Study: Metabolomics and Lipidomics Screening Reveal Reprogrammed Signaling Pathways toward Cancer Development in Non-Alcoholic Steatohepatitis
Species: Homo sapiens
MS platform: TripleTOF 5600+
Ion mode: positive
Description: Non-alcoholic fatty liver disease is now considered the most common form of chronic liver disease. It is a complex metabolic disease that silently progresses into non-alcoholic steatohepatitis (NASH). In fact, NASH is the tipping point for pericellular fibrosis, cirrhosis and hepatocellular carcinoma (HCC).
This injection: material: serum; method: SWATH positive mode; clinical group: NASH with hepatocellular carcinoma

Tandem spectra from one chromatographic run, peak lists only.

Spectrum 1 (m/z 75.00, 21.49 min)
m/z                 Relative intensity
=======================================
53.002              18
53.039              5
55.053              4
59.049              100
60.045              7
61.030              9
65.037              4
69.046              16
70.064              5

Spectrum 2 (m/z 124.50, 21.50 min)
m/z                 Relative intensity
=======================================
58.065              51
59.049              100
59.074              16
65.038              41
72.083              24
73.066              28
77.039              34
79.055              24
91.054              20
93.056              23
108.085             31
118.087             76
121.031             30
122.095             24

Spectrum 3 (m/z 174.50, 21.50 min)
m/z                 Relative intensity
=======================================
73.064              11
79.055              12
102.093             15
135.045             16
149.025             37
149.117             10
157.105             11
158.098             15
158.156             100
159.104             10
159.157             12
161.096             14
162.113             12
163.041             10

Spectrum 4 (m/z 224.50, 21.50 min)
m/z                 Relative intensity
=======================================
67.055              19
81.071              18
91.055              17
93.070              28
121.101             17
131.086             18
145.100             19
149.022             80
155.074             16
159.065             18
163.149             19
205.159             100
207.165             17
220.187             40

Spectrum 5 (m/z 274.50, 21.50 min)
m/z                 Relative intensity
=======================================
57.069              4
81.068              4
95.084              4
149.022             100
150.025             11
205.085             5
256.298             4
270.277             4

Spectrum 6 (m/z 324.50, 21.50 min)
m/z                 Relative intensity
=======================================
57.069              12
71.085              9
85.100              8
95.084              11
147.079             8
239.237             28
257.250             11
291.236             9
304.298             10
309.243             32
310.247             11
312.360             16
313.276             100
314.281             26

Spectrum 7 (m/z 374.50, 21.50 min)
m/z                 Relative intensity
=======================================
132.101             37
133.094             25
149.022             69
181.049             61
195.121             42
311.186             40
338.342             100
339.346             25
353.266             59
355.275             28
359.296             41
361.294             26
363.307             33
371.297             23

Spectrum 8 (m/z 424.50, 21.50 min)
m/z                 Relative intensity
=======================================
181.050             76
311.186             63
385.311             81
387.322             41
389.311             41
401.332             49
403.324             100
405.335             69
413.337             48
415.323             92
416.313             39
417.302             51
419.323             37
421.335             67

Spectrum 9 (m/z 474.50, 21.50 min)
m/z                 Relative intensity
=======================================
405.363             57
413.341             77
415.353             49
431.352             99
433.366             51
447.348             65
449.365             100
455.351             66
457.365             49
459.298             83
461.329             57
463.348             84
465.365             64
467.373             98

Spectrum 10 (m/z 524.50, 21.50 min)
m/z                 Relative intensity
=======================================
475.382             39
493.385             36
499.376             72
501.391             100
502.394             38
503.315             63
503.404             37
505.326             100
506.331             41
507.340             56
513.354             59
515.369             51
517.385             65
519.401             65

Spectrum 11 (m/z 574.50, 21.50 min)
m/z                 Relative intensity
=======================================
279.231             25
517.388             23
550.627             66
551.368             38
551.630             32
552.390             32
553.389             27
555.342             71
556.347             30
557.364             100
558.367             45
559.384             67
560.396             29
561.411             31

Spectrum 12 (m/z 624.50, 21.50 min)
m/z                 Relative intensity
=======================================
601.391             43
603.409             46
605.426             56
609.457             49
610.182             69
611.342             57
613.331             55
614.478             45
615.439             84
616.448             47
617.452             91
618.444             54
619.473             100
621.413             60
